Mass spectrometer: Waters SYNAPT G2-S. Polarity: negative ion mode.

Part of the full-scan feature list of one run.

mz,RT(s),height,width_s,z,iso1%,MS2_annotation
462.175,374,3.6e4,24,1,25,
461.145,374,1.3e4,17,1,24,
483.189,374,9.1e3,17,-,-,
431.190,374,6.4e3,37,1,24,
459.150,374,4.5e3,29,-,-,
447.222,374,3.4e3,17,-,-,
269.139,374,3.3e3,17,-,-,
577.225,374,2.1e3,20,-,-,
505.169,374,1.7e3,42,-,-,
433.206,378,1.2e5,12,1,19,C20H33O10-
213.113,378,6.2e4,15,-,-,
525.269,378,3.8e4,12,1,29,
455.188,378,2.0e4,17,1,22,
235.095,378,1.6e4,15,-,-,
437.147,378,1.5e4,20,1,18,
385.168,378,9.1e3,29,1,25,
431.227,378,8.3e3,24,1,25,
425.180,378,7.5e3,24,1,27,
231.033,378,6.4e3,29,-,-,
593.256,378,4.4e3,24,-,-,
481.171,378,2.9e3,37,1,28,
523.176,378,2.5e3,29,-,-,
287.149,378,2.0e3,12,-,-,
267.123,378,1.5e3,49,-,-,
539.248,383,2.9e5,17,1,25,
387.165,383,3.8e4,17,1,17,
467.194,383,1.6e4,17,-,-,
523.253,383,6.3e3,20,-,-,
483.258,383,4.5e3,20,1,24,
169.123,383,2.3e3,17,-,-,
299.186,383,2.2e3,20,-,-,
295.164,383,2.2e3,33,-,-,
415.232,383,2.0e3,33,-,-,
281.138,383,1.5e3,20,-,-,
503.247,383,1.4e3,29,-,-,
405.175,383,1.4e3,29,-,-,
481.243,386,2.0e5,22,1,23,C25H37O9-
341.123,386,4.8e4,17,1,15,
453.177,386,4.7e4,13,1,21,
165.092,386,1.8e4,17,-,-,
272.129,386,1.8e4,29,1,16,
409.110,386,1.7e4,17,-,-,
549.230,386,1.5e4,22,1,27,
464.300,386,1.3e4,24,-,-,
411.200,386,1.2e4,25,1,18,
437.180,386,1.1e4,17,-,-,
511.253,386,8.5e3,20,1,36,
465.178,386,7.4e3,17,-,-,
193.035,386,5.9e3,17,-,-,
257.139,386,4.5e3,13,-,-,
507.207,386,3.4e3,29,-,-,C22H35O13-
183.103,386,3.0e3,20,-,-,
273.170,386,2.8e3,25,-,-,
359.170,386,1.6e3,29,-,-,
477.098,386,1.6e3,22,-,-,
311.150,386,1.4e3,32,-,-,
343.139,391,8.8e4,13,1,16,
175.025,391,2.3e4,25,1,7,
113.024,391,1.8e4,17,1,6,
411.126,391,1.8e4,22,1,18,C17H24NaO10-
451.162,391,1.2e4,17,-,-,
477.211,391,4.3e3,20,-,-,
407.279,391,3.5e3,29,-,-,
527.283,391,2.7e3,29,-,-,
411.237,391,2.7e3,32,-,-,
377.216,391,2.4e3,22,-,-,
479.113,391,2.3e3,20,-,-,
523.215,391,1.9e3,29,-,-,
162.023,391,1.5e3,45,-,-,
475.178,391,1.4e3,32,-,-,
479.227,395,2.1e5,17,1,23,
329.159,395,7.2e4,20,-,-,
525.268,395,3.9e4,20,-,-,
389.180,395,3.5e4,17,1,20,
429.212,395,9.3e3,17,1,21,
629.351,395,8.7e3,17,-,-,
505.264,395,6.7e3,25,-,-,
624.336,395,6.3e3,17,-,-,
411.162,395,5.3e3,17,-,-,
220.098,395,4.6e3,13,-,-,
527.278,395,4.1e3,29,-,-,
593.255,395,3.4e3,20,-,-,
413.180,395,2.9e3,57,1,26,
427.159,395,2.2e3,34,-,-,
325.202,395,1.7e3,20,-,-,
473.238,395,1.6e3,17,-,-,
373.185,395,1.6e3,34,-,-,
423.165,395,1.3e3,41,-,-,
352.085,400,1.1e5,29,1,15,C16H18NO6S-
467.190,400,7.3e4,12,1,21,
415.196,400,1.9e4,20,1,25,
507.221,400,8.0e3,15,1,29,
215.128,400,7.5e3,12,-,-,
319.139,400,7.1e3,24,-,-,
314.141,400,5.4e3,25,-,-,
375.147,400,5.3e3,12,-,-,
429.175,400,5.0e3,15,1,18,
449.274,400,2.7e3,20,-,-,
181.123,400,2.4e3,15,-,-,
331.139,400,2.2e3,20,-,-,
237.111,400,1.8e3,17,-,-,
643.367,400,1.5e3,29,-,-,
497.163,400,1.3e3,29,-,-,
453.214,403,5.2e5,12,-,-,
305.160,403,1.0e5,17,-,-,
465.178,403,2.7e4,17,1,23,
373.148,403,1.0e4,24,-,-,
526.246,403,8.9e3,17,1,39,
441.175,403,8.8e3,17,-,-,
447.258,403,4.2e3,24,-,-,
391.195,403,3.3e3,52,-,-,
487.253,403,2.2e3,34,1,41,
463.157,403,2.1e3,15,-,-,
383.170,403,1.8e3,12,-,-,
447.165,403,1.7e3,44,-,-,
451.199,407,1.0e5,15,1,20,
435.222,407,2.6e4,29,1,20,
481.206,407,1.2e4,15,1,27,
413.216,407,1.0e4,29,-,-,
225.113,407,9.1e3,34,-,-,
333.154,407,7.8e3,12,-,-,
391.232,407,6.5e3,15,1,18,
457.205,407,4.9e3,33,1,21,
269.139,407,4.9e3,12,-,-,
474.175,407,4.6e3,37,-,-,
405.211,407,4.1e3,20,1,19,
459.221,407,3.4e3,25,-,-,
271.154,407,2.7e3,15,-,-,
497.238,407,2.7e3,17,-,-,
267.160,407,2.6e3,29,-,-,
503.188,407,2.5e3,24,-,-,
461.218,407,2.4e3,42,-,-,
532.311,407,2.0e3,32,-,-,
462.284,407,1.9e3,20,-,-,
441.137,407,1.6e3,32,-,-,
515.284,407,1.6e3,41,-,-,
349.200,407,1.5e3,29,-,-,
495.183,407,1.4e3,37,-,-,
449.184,411,1.0e5,20,-,-,
565.300,411,2.4e4,17,1,28,
427.195,411,1.3e4,20,1,23,
227.129,411,9.1e3,17,-,-,
625.356,411,2.1e3,17,-,-,
419.191,411,1.9e3,37,-,-,
497.200,411,1.8e3,17,-,-,
232.059,411,1.6e3,20,-,-,
488.191,411,1.6e3,32,-,-,
497.273,411,1.6e3,24,-,-,
331.175,415,1.3e6,17,-,-,
495.221,415,2.4e4,24,-,-,
567.315,415,1.7e4,20,1,33,
511.216,415,1.2e4,22,-,-,
469.225,415,1.0e4,12,1,23,
446.289,415,9.3e3,20,-,-,
298.144,415,6.4e3,22,1,25,
313.164,415,3.1e3,25,-,-,
280.621,415,3.1e3,42,2,35,
467.262,415,2.8e3,20,-,-,
493.241,415,2.5e3,24,-,-,
367.157,420,4.5e4,22,-,-,
511.289,420,4.3e4,13,-,-,
417.211,420,1.3e4,17,1,23,
624.336,420,8.0e3,22,-,-,
229.144,420,5.9e3,17,-,-,
509.200,420,3.9e3,20,-,-,
441.211,420,2.8e3,29,1,25,
439.195,420,2.5e3,44,1,30,
287.611,420,2.0e3,25,2,46,
528.261,423,2.5e5,22,1,26,C26H42NO8S-
550.244,423,3.6e4,22,-,-,C26H41NNaO8S-
465.136,423,2.7e4,12,-,-,
461.237,423,1.7e4,20,1,20,
509.237,423,8.6e3,17,-,-,
345.154,423,7.1e3,20,-,-,
369.154,423,6.7e3,17,-,-,
279.123,423,6.3e3,22,-,-,
627.371,423,5.4e3,17,1,46,
493.205,423,4.4e3,20,-,-,
483.219,423,3.0e3,17,-,-,
413.141,423,2.8e3,13,-,-,
223.134,423,2.6e3,20,-,-,
238.077,423,2.3e3,25,2,28,
495.258,423,2.2e3,25,-,-,
353.232,423,2.0e3,20,-,-,
431.227,423,1.7e3,29,-,-,
443.226,423,1.4e3,44,1,34,
465.248,428,2.3e5,15,1,24,
413.216,428,5.3e4,15,1,20,
455.227,428,1.6e4,15,1,23,
477.209,428,3.0e3,32,-,-,
607.346,428,3.0e3,20,-,-,
437.142,428,2.9e3,12,-,-,
253.144,428,2.2e3,15,-,-,
245.066,428,1.8e3,25,-,-,
241.145,428,1.4e3,33,-,-,
509.273,432,1.4e4,29,1,28,
301.165,432,3.9e3,29,-,-,
421.225,432,3.9e3,28,1,26,
439.157,432,2.8e3,12,-,-,
323.147,432,1.5e3,15,-,-,
